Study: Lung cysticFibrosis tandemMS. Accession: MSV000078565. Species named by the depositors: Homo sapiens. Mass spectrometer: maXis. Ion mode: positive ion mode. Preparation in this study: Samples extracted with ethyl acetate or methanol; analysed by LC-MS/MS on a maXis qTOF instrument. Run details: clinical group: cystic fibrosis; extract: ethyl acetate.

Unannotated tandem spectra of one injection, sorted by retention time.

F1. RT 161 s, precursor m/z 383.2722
peak_mz <- c(116.1053, 127.0743, 186.1476, 295.2044, 304.2104, 304.7126, 305.2175, 338.0127, 347.2350, 380.9493)
y <- c(3, 6, 6, 6, 100, 35, 12, 3, 4, 4)

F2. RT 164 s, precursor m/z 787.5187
peak_mz <- c(612.4083, 613.3959, 614.3849, 615.3932, 710.4454, 712.4490, 726.4321, 727.4386, 769.4793, 772.4789)
y <- c(25, 30, 76, 50, 42, 25, 100, 36, 42, 31)

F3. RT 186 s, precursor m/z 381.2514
peak_mz <- c(115.0764, 160.9725, 200.1648, 240.0435, 304.2119, 304.7118, 324.0738, 325.0667, 347.2446, 378.2012)
y <- c(9, 9, 10, 9, 100, 15, 10, 9, 10, 10)

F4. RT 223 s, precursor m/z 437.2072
peak_mz <- c(262.9464, 284.2130, 335.8003, 345.9895, 361.2714, 367.1335, 371.8986, 408.9859, 425.9478, 435.2155)
y <- c(85, 76, 81, 81, 100, 87, 89, 86, 76, 79)

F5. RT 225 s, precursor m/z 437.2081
peak_mz <- c(157.0467, 279.0314, 303.1119, 311.8325, 339.2176, 377.1964, 382.9171, 411.3429, 416.1342, 435.1947)
y <- c(82, 96, 82, 85, 82, 76, 79, 88, 100, 91)

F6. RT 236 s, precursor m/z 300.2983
peak_mz <- c(116.8999, 155.0882, 197.0026, 238.9630, 241.0712, 252.2700, 264.2678, 266.0362, 282.2777, 283.2844)
y <- c(8, 7, 8, 9, 8, 13, 11, 8, 100, 19)

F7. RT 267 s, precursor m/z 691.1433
peak_mz <- c(171.1287, 317.8336, 356.0569, 357.0572, 358.0542, 359.0572, 360.0502, 360.0889, 418.7846, 491.4469)
y <- c(6, 6, 100, 27, 67, 16, 14, 8, 7, 6)

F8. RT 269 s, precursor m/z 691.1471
peak_mz <- c(142.1520, 344.8322, 356.0568, 357.0608, 358.0554, 359.0576, 360.0490, 362.0167, 375.0859, 598.0078)
y <- c(5, 6, 100, 23, 43, 9, 17, 5, 6, 8)

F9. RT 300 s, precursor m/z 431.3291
peak_mz <- c(133.0998, 203.1115, 215.1448, 307.8787, 365.2032, 367.2953, 388.4415, 395.2911, 396.4261, 413.3044)
y <- c(55, 34, 41, 34, 39, 48, 37, 100, 37, 70)

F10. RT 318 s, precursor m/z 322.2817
peak_mz <- c(151.1543, 169.1617, 179.1212, 186.1327, 208.9483, 249.9521, 258.9005, 268.8865, 285.9059, 300.9471)
y <- c(67, 71, 78, 100, 76, 70, 76, 76, 72, 72)

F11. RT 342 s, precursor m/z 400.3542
peak_mz <- c(166.0914, 199.0731, 225.0914, 275.0183, 299.1589, 307.8876, 312.8311, 337.2018, 358.1397, 361.1845)
y <- c(25, 52, 26, 27, 100, 27, 27, 26, 24, 24)

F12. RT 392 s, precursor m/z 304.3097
peak_mz <- c(165.8762, 190.1743, 203.0806, 252.2063, 263.8992, 267.0922, 275.0443, 285.1263, 291.1169, 302.2316)
y <- c(82, 82, 84, 85, 89, 98, 85, 82, 100, 89)

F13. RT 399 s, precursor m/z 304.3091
peak_mz <- c(158.9774, 161.0158, 180.9820, 189.1770, 215.8635, 217.9438, 219.8954, 267.9675, 275.0375, 302.1185)
y <- c(100, 54, 59, 53, 41, 56, 55, 56, 48, 45)

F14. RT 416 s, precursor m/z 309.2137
peak_mz <- c(115.0873, 158.9673, 169.1358, 220.8640, 230.2575, 253.1104, 275.2757, 277.0308, 306.1777, 307.1844)
y <- c(85, 92, 80, 75, 80, 100, 80, 83, 92, 89)

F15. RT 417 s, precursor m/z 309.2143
peak_mz <- c(135.0442, 145.0462, 158.8369, 167.1134, 189.1713, 221.1509, 247.0812, 279.7830, 285.2772, 290.8926)
y <- c(57, 62, 57, 65, 55, 100, 60, 68, 60, 65)

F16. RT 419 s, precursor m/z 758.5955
peak_mz <- c(124.9987, 184.0715, 185.0871, 339.2865, 367.9308, 387.0003, 426.8806, 454.3642, 539.9095, 755.4619)
y <- c(8, 100, 9, 12, 12, 10, 10, 10, 8, 11)

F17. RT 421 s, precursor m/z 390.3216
peak_mz <- c(227.7407, 231.1944, 257.7655, 261.1302, 289.9130, 307.0626, 313.2078, 315.1190, 347.8424, 371.2276)
y <- c(80, 89, 89, 85, 100, 90, 85, 85, 84, 82)

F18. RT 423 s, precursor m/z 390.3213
peak_mz <- c(235.8731, 259.8521, 261.0914, 261.9150, 275.0346, 314.2013, 326.8953, 335.3774, 372.2208, 382.4189)
y <- c(67, 70, 66, 79, 100, 71, 68, 80, 96, 71)

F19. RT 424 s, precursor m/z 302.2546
peak_mz <- c(109.1015, 111.1181, 125.9881, 194.9444, 228.9520, 240.9260, 243.2041, 280.8647, 295.1562, 300.2966)
y <- c(85, 72, 85, 70, 100, 95, 72, 73, 70, 97)

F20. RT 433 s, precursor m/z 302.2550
peak_mz <- c(130.8419, 133.0862, 135.1205, 216.0009, 218.0671, 243.1610, 248.0309, 251.2402, 258.9550, 278.2479)
y <- c(94, 85, 100, 100, 76, 76, 100, 91, 86, 76)

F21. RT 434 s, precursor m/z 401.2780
peak_mz <- c(129.0187, 154.1977, 237.1737, 240.2536, 246.1421, 252.1304, 281.0359, 289.0973, 337.2019, 399.2090)
y <- c(38, 45, 37, 41, 41, 45, 40, 43, 65, 100)

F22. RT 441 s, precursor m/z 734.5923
peak_mz <- c(124.9987, 184.0727, 185.0750, 186.0799, 226.9458, 240.0994, 446.0023, 506.2255, 646.8185, 732.5676)
y <- c(8, 100, 11, 7, 8, 8, 7, 7, 7, 20)

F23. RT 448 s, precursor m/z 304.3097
peak_mz <- c(107.0870, 177.0478, 235.0582, 243.1300, 252.9080, 265.9683, 266.1403, 277.0909, 284.1561, 302.2451)
y <- c(24, 21, 26, 26, 29, 24, 22, 25, 22, 100)

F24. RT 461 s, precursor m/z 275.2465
peak_mz <- c(111.9630, 163.1129, 213.9216, 224.0839, 233.0041, 252.8703, 256.2632, 257.1943, 257.2660, 273.1756)
y <- c(20, 15, 13, 18, 14, 13, 100, 13, 40, 33)

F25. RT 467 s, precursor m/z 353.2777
peak_mz <- c(112.0282, 147.1166, 178.9084, 192.1768, 226.2211, 232.9279, 308.3155, 338.3395, 350.7687, 351.2647)
y <- c(36, 36, 32, 34, 32, 33, 36, 100, 40, 34)

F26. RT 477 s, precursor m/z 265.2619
peak_mz <- c(109.1047, 118.8526, 123.1108, 130.9785, 135.1141, 137.1281, 181.1935, 224.1045, 247.2426, 249.2449)
y <- c(20, 21, 19, 18, 45, 23, 17, 18, 100, 29)

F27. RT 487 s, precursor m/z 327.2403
peak_mz <- c(146.9116, 188.0949, 249.2608, 260.9214, 285.2787, 286.2864, 289.1582, 301.2546, 325.1353, 325.2672)
y <- c(55, 56, 68, 57, 74, 57, 55, 62, 52, 100)

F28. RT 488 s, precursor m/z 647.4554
peak_mz <- c(255.9832, 307.1534, 343.1935, 344.1962, 361.2046, 362.2072, 363.1660, 363.2110, 366.1576)
y <- c(3, 3, 100, 21, 16, 7, 9, 3, 4)

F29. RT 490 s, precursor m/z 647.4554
peak_mz <- c(229.0819, 256.0470, 327.2111, 343.1937, 344.1964, 345.1985, 361.2039, 362.2108, 363.1600, 366.2278)
y <- c(4, 6, 9, 100, 36, 6, 24, 8, 7, 6)

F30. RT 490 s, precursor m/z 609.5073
peak_mz <- c(175.1103, 259.1634, 268.1794, 287.2334, 304.2592, 305.2507, 306.2521, 327.2231, 329.1729, 573.4731)
y <- c(10, 11, 10, 13, 100, 33, 13, 29, 12, 14)

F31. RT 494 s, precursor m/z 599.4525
peak_mz <- c(267.0956, 303.2159, 319.1935, 320.1990, 320.9593, 335.1873, 337.2045, 338.2105, 355.2191, 585.8839)
y <- c(6, 10, 67, 13, 5, 6, 100, 11, 8, 5)

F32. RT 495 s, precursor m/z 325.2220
peak_mz <- c(152.0831, 162.1388, 185.0868, 193.1546, 197.1539, 261.1370, 264.2423, 267.3364, 281.1463, 282.2726)
y <- c(81, 81, 70, 81, 77, 100, 86, 77, 74, 81)

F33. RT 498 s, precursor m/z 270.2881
peak_mz <- c(105.9332, 135.0004, 151.9628, 157.0444, 158.9620, 206.8803, 213.1715, 233.2318, 246.8669, 247.2077)
y <- c(95, 81, 93, 86, 89, 81, 81, 100, 77, 82)

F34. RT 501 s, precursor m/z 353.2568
peak_mz <- c(103.0394, 185.0162, 193.2041, 214.8125, 231.0099, 267.1929, 292.2551, 321.3262, 350.3217, 351.2532)
y <- c(67, 73, 78, 69, 67, 82, 76, 100, 81, 67)

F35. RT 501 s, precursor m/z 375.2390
peak_mz <- c(129.9741, 202.0385, 217.2043, 250.9313, 304.2523, 325.2574, 359.7720, 364.1360, 373.2050, 373.2966)
y <- c(75, 75, 83, 64, 77, 66, 75, 64, 100, 73)

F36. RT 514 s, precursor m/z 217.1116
peak_mz <- c(118.9113, 149.0146, 178.1313, 187.1301, 193.9072, 196.1410, 196.9638, 197.0811, 199.0663, 205.1469)
y <- c(60, 73, 100, 81, 62, 67, 55, 54, 68, 58)

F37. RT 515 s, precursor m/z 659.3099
peak_mz <- c(310.8991, 339.2487, 339.2872, 340.2910, 351.2316, 405.6979, 470.1130, 506.7944, 638.3182, 639.3054)
y <- c(17, 19, 100, 60, 18, 17, 23, 17, 18, 17)

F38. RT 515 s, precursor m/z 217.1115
peak_mz <- c(116.0370, 135.9335, 170.9182, 172.0827, 178.1297, 191.0011, 196.1393, 215.1364)
y <- c(46, 38, 48, 55, 55, 54, 100, 77)

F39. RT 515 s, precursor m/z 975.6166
peak_mz <- c(337.1015, 339.1850, 339.2893, 345.2223, 659.2861, 660.2897, 661.2925, 674.2750, 820.4352, 975.6260)
y <- c(8, 7, 14, 7, 100, 43, 15, 7, 9, 9)

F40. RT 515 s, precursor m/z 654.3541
peak_mz <- c(337.0222, 339.2853, 345.2113, 351.2248, 393.0891, 525.1795, 581.2407, 637.3050, 638.3057, 639.3198)
y <- c(15, 46, 23, 28, 26, 27, 51, 100, 52, 15)

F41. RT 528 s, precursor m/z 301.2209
peak_mz <- c(117.0893, 124.8541, 139.1085, 195.1778, 240.2370, 257.2432, 258.2485, 259.2536, 275.2761, 276.2601)
y <- c(28, 27, 28, 27, 71, 35, 100, 32, 31, 81)

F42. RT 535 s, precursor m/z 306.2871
peak_mz <- c(151.1130, 172.9111, 194.0376, 196.9862, 211.0445, 222.1464, 265.0220, 276.9720, 277.0343, 304.2993)
y <- c(33, 40, 32, 31, 38, 36, 32, 37, 33, 100)

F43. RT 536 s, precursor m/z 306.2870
peak_mz <- c(95.0616, 132.8501, 179.1401, 183.9031, 196.9918, 280.8627, 286.2900, 290.8965, 303.9161, 304.3034)
y <- c(77, 70, 74, 68, 80, 76, 77, 76, 87, 100)

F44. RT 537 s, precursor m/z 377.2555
peak_mz <- c(137.1354, 158.9700, 209.1068, 241.9064, 251.1459, 320.1293, 331.8424, 345.2799, 375.1250, 375.2516)
y <- c(58, 57, 60, 55, 65, 56, 63, 88, 64, 100)

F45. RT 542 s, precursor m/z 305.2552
peak_mz <- c(149.0240, 158.0879, 158.9772, 171.1364, 211.8338, 223.1641, 237.1366, 276.0351, 303.1479, 303.2498)
y <- c(61, 64, 62, 58, 60, 68, 64, 94, 100, 59)

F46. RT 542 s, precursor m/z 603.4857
peak_mz <- c(180.0035, 270.0750, 321.2105, 322.2099, 339.2191, 340.2234, 357.2340, 459.3345, 469.3057, 588.5629)
y <- c(9, 9, 40, 18, 100, 11, 9, 8, 8, 7)

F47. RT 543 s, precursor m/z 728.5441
peak_mz <- c(146.9803, 184.0712, 262.1725, 265.2546, 328.2310, 357.2316, 448.1554, 545.4454, 603.4633, 604.4655)
y <- c(21, 100, 15, 17, 17, 17, 14, 14, 26, 14)

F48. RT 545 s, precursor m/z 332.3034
peak_mz <- c(193.0299, 221.1568, 240.2350, 260.8473, 266.1045, 285.2974, 312.3351, 317.9754, 326.6725)
y <- c(64, 100, 77, 64, 74, 69, 75, 67, 85)

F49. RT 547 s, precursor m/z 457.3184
peak_mz <- c(141.1316, 158.9764, 184.8863, 198.0289, 257.2451, 301.1937, 311.2077, 313.0459, 454.3431, 455.2790)
y <- c(29, 52, 28, 25, 26, 31, 27, 28, 27, 100)

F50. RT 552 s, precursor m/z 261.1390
peak_mz <- c(130.9990, 149.0115, 194.8918, 199.1307, 208.1374, 217.1440, 217.2628, 226.1584, 258.9133, 259.0791)
y <- c(58, 57, 52, 58, 58, 54, 60, 55, 73, 100)

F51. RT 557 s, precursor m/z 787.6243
peak_mz <- c(146.9790, 184.0730, 185.0755, 353.2282, 362.9333, 384.2419, 532.2032, 600.5087, 784.5855, 785.5804)
y <- c(6, 100, 12, 7, 6, 8, 6, 8, 19, 17)

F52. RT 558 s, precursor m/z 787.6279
peak_mz <- c(148.1826, 184.0721, 185.0771, 186.0773, 309.9944, 554.1193, 783.5696, 784.5732, 785.4926, 785.5862)
y <- c(9, 100, 19, 15, 9, 10, 10, 21, 9, 35)

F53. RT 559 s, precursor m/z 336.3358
peak_mz <- c(121.1031, 170.1531, 175.1460, 181.1567, 206.1823, 207.2206, 240.2305, 301.2842, 319.2991, 332.2804)
y <- c(16, 23, 15, 14, 9, 9, 10, 21, 100, 9)

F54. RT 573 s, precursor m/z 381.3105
peak_mz <- c(109.1056, 167.0334, 179.8699, 218.9165, 226.9453, 227.7883, 250.0806, 257.0276, 271.9023, 348.2945)
y <- c(100, 83, 90, 86, 79, 90, 85, 79, 95, 85)

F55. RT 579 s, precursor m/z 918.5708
peak_mz <- c(129.9878, 226.9477, 341.1959, 488.8004, 545.9595, 597.4840, 723.4959, 782.5827, 790.0006, 830.9196)
y <- c(36, 100, 41, 37, 37, 40, 39, 37, 43, 39)

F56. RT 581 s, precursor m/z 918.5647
peak_mz <- c(226.9474, 310.9305, 337.0010, 390.4561, 424.8894, 492.8860, 541.1030, 634.4114, 649.3712, 650.8777)
y <- c(87, 71, 57, 55, 63, 100, 59, 60, 57, 56)

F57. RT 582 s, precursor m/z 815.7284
peak_mz <- c(109.1016, 165.1313, 184.0726, 185.0819, 447.4149, 740.6500, 811.6119, 812.6035, 813.5991, 813.6788)
y <- c(10, 9, 100, 18, 10, 9, 12, 12, 9, 13)

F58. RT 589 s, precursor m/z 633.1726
peak_mz <- c(133.0862, 271.8897, 294.9310, 349.1758, 362.9250, 373.1006, 376.1040, 498.9073, 618.4181, 631.2650)
y <- c(53, 56, 55, 56, 100, 68, 54, 53, 57, 54)

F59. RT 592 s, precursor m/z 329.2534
peak_mz <- c(95.0499, 130.0920, 138.1412, 188.1030, 268.2724, 285.2733, 286.2807, 289.1580, 305.2976, 309.2138)
y <- c(23, 28, 25, 24, 24, 56, 100, 24, 28, 27)

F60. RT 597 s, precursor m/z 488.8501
peak_mz <- c(152.8885, 226.9487, 283.9648, 351.2064, 355.2656, 404.3081, 477.3389, 485.7864, 486.2840, 487.3222)
y <- c(40, 65, 41, 42, 41, 40, 39, 100, 55, 46)

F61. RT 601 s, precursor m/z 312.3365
peak_mz <- c(103.0393, 116.1119, 126.0262, 149.9143, 177.1695, 195.0001, 208.1898, 226.9524, 298.8077, 310.1395)
y <- c(70, 78, 70, 74, 96, 97, 69, 80, 81, 100)

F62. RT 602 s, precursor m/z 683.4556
peak_mz <- c(158.9673, 265.9617, 305.1481, 320.7877, 350.2508, 411.2421, 429.0946, 615.5220, 679.5020, 681.3956)
y <- c(76, 75, 90, 76, 83, 86, 86, 90, 100, 94)

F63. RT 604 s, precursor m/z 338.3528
peak_mz <- c(128.1127, 142.1259, 149.1407, 163.1508, 198.1912, 249.2542, 261.2618, 266.2537, 279.3472, 321.3171)
y <- c(24, 22, 21, 19, 20, 22, 21, 23, 24, 100)

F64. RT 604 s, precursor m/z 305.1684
peak_mz <- c(129.0683, 173.0809, 207.8512, 212.2337, 234.9909, 242.8941, 247.1261, 289.2526, 303.1010, 303.1326)
y <- c(92, 87, 100, 84, 85, 65, 71, 79, 68, 92)

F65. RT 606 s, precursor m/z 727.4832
peak_mz <- c(125.0009, 146.9765, 158.9672, 184.0699, 218.9227, 315.1859, 323.2724, 386.2362, 535.4621, 588.5294)
y <- c(33, 43, 31, 100, 35, 33, 36, 49, 37, 34)

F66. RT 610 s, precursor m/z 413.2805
peak_mz <- c(135.1159, 209.0405, 277.6940, 278.0853, 301.0405, 301.1414, 302.1445, 338.7453, 410.2223, 411.3330)
y <- c(13, 14, 14, 13, 14, 100, 20, 13, 19, 14)

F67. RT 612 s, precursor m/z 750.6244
peak_mz <- c(184.0718, 226.9516, 276.0915, 314.2260, 361.2690, 395.2665, 413.2677, 414.2686, 421.2348, 748.6113)
y <- c(36, 10, 12, 11, 10, 10, 100, 49, 10, 12)

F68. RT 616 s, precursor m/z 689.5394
peak_mz <- c(184.0744, 278.2079, 353.2993, 361.3243, 414.9540, 417.2469, 420.8796, 685.8488, 686.5679, 687.4031)
y <- c(80, 64, 65, 72, 72, 62, 65, 65, 78, 100)

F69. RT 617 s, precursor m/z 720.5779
peak_mz <- c(184.0729, 226.9526, 297.2927, 360.3196, 361.3340, 381.2980, 384.1904, 385.2407, 716.4128, 717.9929)
y <- c(100, 12, 8, 16, 11, 20, 10, 12, 8, 9)

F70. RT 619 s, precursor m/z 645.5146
peak_mz <- c(133.0701, 226.9502, 237.2502, 304.9674, 459.2753, 464.1358, 584.0112, 643.3785, 643.4520, 643.5359)
y <- c(58, 51, 55, 49, 55, 54, 65, 75, 100, 50)

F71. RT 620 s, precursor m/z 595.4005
peak_mz <- c(271.0867, 297.2624, 303.2503, 359.1648, 362.9792, 415.2666, 420.8761, 509.2729, 525.2885, 575.5519)
y <- c(47, 46, 54, 45, 49, 50, 45, 56, 100, 50)

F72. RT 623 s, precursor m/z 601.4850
peak_mz <- c(130.0079, 192.9191, 227.7975, 309.1995, 309.2695, 469.1463, 469.9223, 557.3785, 599.5068, 599.8672)
y <- c(60, 58, 61, 56, 58, 59, 100, 62, 60, 71)

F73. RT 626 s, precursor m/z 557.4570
peak_mz <- c(216.9259, 217.9732, 239.9701, 281.9338, 284.2983, 382.3104, 391.1641, 420.8761, 555.3185, 555.3805)
y <- c(96, 57, 58, 55, 60, 57, 100, 92, 62, 77)

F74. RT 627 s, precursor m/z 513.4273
peak_mz <- c(226.9472, 239.9606, 260.8794, 378.8985, 384.9364, 391.1047, 415.1689, 449.3780, 493.7960, 510.8057)
y <- c(100, 69, 69, 70, 63, 66, 79, 95, 87, 75)

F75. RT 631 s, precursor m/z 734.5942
peak_mz <- c(121.0008, 128.0894, 158.9674, 184.0731, 185.0775, 226.9568, 493.2571, 684.9946, 731.4159, 732.5495)
y <- c(4, 5, 7, 100, 5, 6, 4, 4, 8, 7)

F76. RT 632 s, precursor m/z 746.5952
peak_mz <- c(125.0005, 145.1493, 184.0739, 200.9485, 226.9460, 604.5305, 606.3907, 742.3135, 743.5526, 744.5826)
y <- c(18, 12, 100, 16, 16, 10, 11, 12, 12, 19)

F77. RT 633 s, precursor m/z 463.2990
peak_mz <- c(210.1119, 227.2007, 254.1530, 285.9532, 344.3449, 350.8992, 389.7016, 393.2122, 461.1554, 463.3008)
y <- c(10, 8, 9, 9, 9, 9, 9, 19, 14, 100)

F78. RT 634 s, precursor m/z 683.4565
peak_mz <- c(131.0718, 184.0674, 255.2100, 260.1247, 300.9747, 403.2047, 478.8226, 613.3346, 681.4069, 681.4814)
y <- c(54, 58, 78, 52, 54, 52, 71, 78, 100, 66)

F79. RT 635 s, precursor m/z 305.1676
peak_mz <- c(129.9873, 158.9572, 160.9701, 220.9289, 236.9885, 261.1289, 275.0345, 283.1975, 286.2995, 303.1088)
y <- c(68, 49, 78, 53, 69, 71, 64, 74, 62, 100)

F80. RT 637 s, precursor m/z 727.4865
peak_mz <- c(184.0723, 226.9491, 292.2583, 312.2965, 365.1425, 472.8296, 592.8136, 657.3641, 724.9995, 725.5614)
y <- c(100, 57, 71, 56, 59, 58, 57, 83, 81, 62)

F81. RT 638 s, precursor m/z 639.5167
peak_mz <- c(196.0210, 200.1201, 214.1131, 216.9166, 239.2369, 569.3492, 617.3892, 632.2982, 636.3568, 636.4270)
y <- c(91, 88, 100, 83, 83, 94, 95, 86, 91, 85)

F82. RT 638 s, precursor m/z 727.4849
peak_mz <- c(123.8602, 146.9862, 184.0724, 192.8143, 446.4811, 452.5381, 592.4891, 662.8647, 684.2242, 725.4503)
y <- c(65, 58, 91, 60, 75, 79, 80, 64, 69, 100)

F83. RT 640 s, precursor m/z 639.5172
peak_mz <- c(169.9803, 200.1088, 262.8757, 283.2666, 337.9218, 404.9164, 439.2133, 481.2638, 632.4283, 637.3665)
y <- c(71, 98, 84, 74, 78, 71, 79, 83, 71, 100)

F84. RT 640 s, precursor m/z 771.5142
peak_mz <- c(129.9876, 146.9784, 158.9662, 184.0744, 226.9512, 430.9140, 498.9001, 768.5823, 769.5660, 769.6089)
y <- c(10, 15, 15, 100, 34, 10, 10, 32, 19, 34)

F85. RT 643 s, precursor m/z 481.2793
peak_mz <- c(177.1140, 226.9518, 265.9651, 315.1579, 406.7923, 411.1858, 441.2976, 442.3014, 478.2783, 479.2575)
y <- c(11, 7, 7, 10, 7, 7, 100, 27, 7, 9)

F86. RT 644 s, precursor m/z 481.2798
peak_mz <- c(239.1448, 368.1256, 387.7131, 417.1417, 437.4933, 441.2982, 442.3027, 442.3713, 478.1674, 478.7896)
y <- c(6, 6, 7, 6, 6, 100, 18, 6, 6, 7)

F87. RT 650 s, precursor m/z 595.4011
peak_mz <- c(173.0790, 184.8889, 262.2533, 283.2646, 448.2906, 549.0033, 588.8773, 592.8572, 593.3187, 593.3795)
y <- c(46, 51, 100, 48, 48, 52, 47, 53, 56, 83)

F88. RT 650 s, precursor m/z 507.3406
peak_mz <- c(129.9876, 188.1084, 287.7692, 397.8973, 421.2227, 423.2299, 437.2328, 441.2952, 505.3218, 505.7196)
y <- c(53, 61, 52, 53, 53, 53, 66, 100, 75, 61)

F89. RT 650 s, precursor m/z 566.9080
peak_mz <- c(226.9522, 238.1704, 294.9394, 362.9269, 391.9393, 430.9150, 442.2922, 526.0892, 547.3278, 565.3658)
y <- c(100, 31, 44, 77, 29, 35, 32, 36, 31, 37)

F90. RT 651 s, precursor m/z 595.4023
peak_mz <- c(140.0419, 159.0152, 174.0883, 202.1518, 205.1555, 229.1030, 262.2472, 380.9115, 525.2786, 593.3741)
y <- c(22, 24, 22, 22, 22, 22, 22, 22, 100, 30)

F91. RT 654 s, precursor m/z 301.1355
peak_mz <- c(133.0817, 185.8913, 191.0478, 196.9750, 232.9796, 240.1581, 243.1115, 283.1771, 299.1413, 299.1755)
y <- c(43, 54, 36, 46, 39, 36, 43, 100, 37, 50)

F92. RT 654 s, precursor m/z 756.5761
peak_mz <- c(146.9819, 184.0712, 226.9517, 239.2495, 362.9185, 423.9140, 441.2339, 551.4997, 574.8935, 753.5818)
y <- c(20, 100, 20, 10, 19, 12, 13, 14, 11, 12)

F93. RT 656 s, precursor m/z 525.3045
peak_mz <- c(135.1252, 216.9229, 245.1911, 249.2073, 273.1411, 433.2342, 485.3720, 486.3532, 522.6016, 523.5894)
y <- c(43, 43, 43, 43, 44, 44, 70, 43, 100, 70)

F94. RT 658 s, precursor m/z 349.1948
peak_mz <- c(108.0858, 146.8658, 216.9193, 293.9104, 304.1414, 311.8363, 330.3435, 347.0786, 347.1367, 347.1633)
y <- c(50, 45, 45, 45, 50, 55, 51, 47, 100, 50)

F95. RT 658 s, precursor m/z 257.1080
peak_mz <- c(151.0028, 151.1422, 185.0379, 187.0514, 199.0953, 211.1340, 227.1378, 240.1458, 255.1245, 255.2008)
y <- c(85, 71, 74, 75, 85, 78, 61, 72, 74, 100)

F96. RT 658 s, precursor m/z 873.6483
peak_mz <- c(146.9863, 226.9516, 265.9594, 430.9143, 441.2942, 442.2972, 455.3125, 456.3177, 605.8929, 648.3628)
y <- c(12, 36, 35, 19, 65, 35, 100, 31, 17, 12)

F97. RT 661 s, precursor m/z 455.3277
peak_mz <- c(173.0809, 173.9824, 287.1181, 381.3265, 388.3044, 389.1752, 407.3419, 414.2653, 424.7660, 453.3469)
y <- c(59, 60, 68, 66, 72, 69, 83, 100, 70, 69)

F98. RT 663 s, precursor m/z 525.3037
peak_mz <- c(227.1609, 249.0997, 256.9667, 358.1989, 399.2585, 414.7625, 436.1528, 457.2722, 518.3317, 523.2856)
y <- c(78, 76, 79, 99, 76, 87, 85, 78, 84, 100)

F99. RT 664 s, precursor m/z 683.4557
peak_mz <- c(226.9516, 430.9098, 491.3057, 532.8000, 573.3056, 600.3941, 613.3375, 680.4492, 681.3940, 681.9468)
y <- c(63, 65, 61, 63, 65, 58, 100, 67, 65, 63)

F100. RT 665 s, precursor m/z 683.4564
peak_mz <- c(139.1347, 226.9478, 255.9516, 268.3011, 308.1972, 362.9209, 430.9148, 447.9293, 681.4125, 681.4813)
y <- c(33, 62, 37, 39, 40, 35, 50, 33, 100, 61)

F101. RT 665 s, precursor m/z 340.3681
peak_mz <- c(103.0153, 111.1142, 135.0005, 173.0891, 176.0938, 202.8002, 203.0666, 271.0739, 271.1362, 296.1832)
y <- c(67, 68, 64, 94, 65, 100, 70, 67, 74, 72)

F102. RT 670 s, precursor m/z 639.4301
peak_mz <- c(283.2616, 326.8990, 430.9286, 432.9275, 470.8934, 493.4600, 505.8536, 550.1924, 636.4374, 637.3777)
y <- c(84, 86, 93, 87, 84, 78, 100, 75, 96, 100)

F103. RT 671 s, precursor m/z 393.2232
peak_mz <- c(98.0152, 169.1593, 217.1018, 254.9785, 256.9550, 302.8557, 305.1416, 354.9695, 391.1446, 391.1838)
y <- c(81, 100, 91, 86, 79, 83, 70, 73, 81, 91)

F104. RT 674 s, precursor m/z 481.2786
peak_mz <- c(134.0889, 207.1179, 255.2835, 265.9653, 313.0814, 406.0868, 440.1024, 442.3088, 443.2339, 478.7938)
y <- c(84, 59, 73, 65, 70, 59, 81, 100, 59, 76)

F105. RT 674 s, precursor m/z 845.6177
peak_mz <- c(226.9522, 282.0008, 430.9022, 441.2926, 491.3682, 519.5259, 540.8952, 571.8402, 691.0803, 842.6692)
y <- c(100, 38, 51, 34, 40, 46, 59, 45, 39, 54)

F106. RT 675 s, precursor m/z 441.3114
peak_mz <- c(133.0864, 265.9492, 295.1706, 302.7139, 304.9720, 317.1924, 321.1946, 438.2337, 438.7763, 439.2431)
y <- c(51, 45, 50, 55, 71, 49, 46, 100, 45, 50)

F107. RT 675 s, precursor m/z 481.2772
peak_mz <- c(204.9306, 227.1680, 227.2069, 331.1832, 347.9023, 441.2955, 442.3074, 443.3039, 479.2963, 479.3609)
y <- c(38, 29, 34, 30, 31, 100, 56, 32, 34, 38)

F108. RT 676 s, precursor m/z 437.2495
peak_mz <- c(151.0321, 226.9488, 227.2066, 243.9496, 252.8783, 253.1200, 349.8862, 400.7121, 434.2030, 435.3403)
y <- c(64, 70, 57, 58, 100, 70, 59, 64, 69, 58)

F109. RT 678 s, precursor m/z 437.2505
peak_mz <- c(162.2121, 184.8810, 301.1200, 320.8842, 351.3541, 367.0767, 371.1741, 391.7112, 435.2104, 435.2425)
y <- c(61, 64, 55, 64, 54, 51, 100, 53, 50, 50)

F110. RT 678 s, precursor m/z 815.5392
peak_mz <- c(184.0742, 200.9514, 413.7477, 430.9084, 455.3043, 540.8950, 609.8694, 782.9832, 811.5903, 812.6196)
y <- c(100, 40, 39, 41, 71, 41, 38, 48, 41, 76)

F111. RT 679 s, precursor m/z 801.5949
peak_mz <- c(184.0729, 189.0869, 212.2516, 226.9528, 228.2097, 498.9031, 560.7106, 798.6323, 799.4675, 799.5040)
y <- c(62, 41, 40, 77, 47, 47, 46, 49, 52, 100)

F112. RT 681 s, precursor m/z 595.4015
peak_mz <- c(155.0687, 405.1975, 420.8789, 523.7883, 525.2932, 526.2922, 528.9232, 544.4130, 571.9738, 593.3707)
y <- c(53, 51, 56, 51, 100, 73, 50, 53, 52, 76)

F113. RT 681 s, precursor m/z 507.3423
peak_mz <- c(147.1168, 170.0870, 172.1194, 196.9780, 245.1073, 271.1525, 435.1790, 437.2342, 469.3245, 491.3287)
y <- c(47, 39, 40, 53, 40, 42, 40, 100, 74, 47)

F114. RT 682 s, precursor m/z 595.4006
peak_mz <- c(199.1030, 226.9506, 259.1316, 323.7240, 525.2852, 526.2845, 593.3691, 593.4160, 593.5512, 593.8862)
y <- c(47, 86, 50, 46, 100, 93, 69, 66, 46, 45)

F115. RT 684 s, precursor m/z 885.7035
peak_mz <- c(158.9601, 200.9497, 226.9563, 265.9551, 300.9996, 441.2985, 516.8362, 683.7783, 746.8935, 815.5074)
y <- c(51, 49, 100, 54, 38, 61, 35, 35, 36, 38)

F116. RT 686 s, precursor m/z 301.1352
peak_mz <- c(154.9795, 171.0588, 184.8866, 278.0857, 282.2716, 283.1748, 298.3453, 299.1764, 299.2192)
y <- c(70, 63, 72, 77, 65, 77, 57, 100, 97)

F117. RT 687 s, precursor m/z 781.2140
peak_mz <- c(184.0735, 225.0656, 226.9471, 265.9563, 280.1994, 287.0155, 373.1019, 506.0958, 575.4946, 777.4518)
y <- c(100, 32, 32, 70, 32, 32, 50, 34, 36, 39)

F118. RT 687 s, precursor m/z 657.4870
peak_mz <- c(158.9649, 226.9566, 381.0938, 589.4766, 590.4832, 591.4005, 654.3903, 655.3724, 655.4188, 655.9022)
y <- c(12, 12, 9, 100, 62, 10, 13, 13, 15, 9)
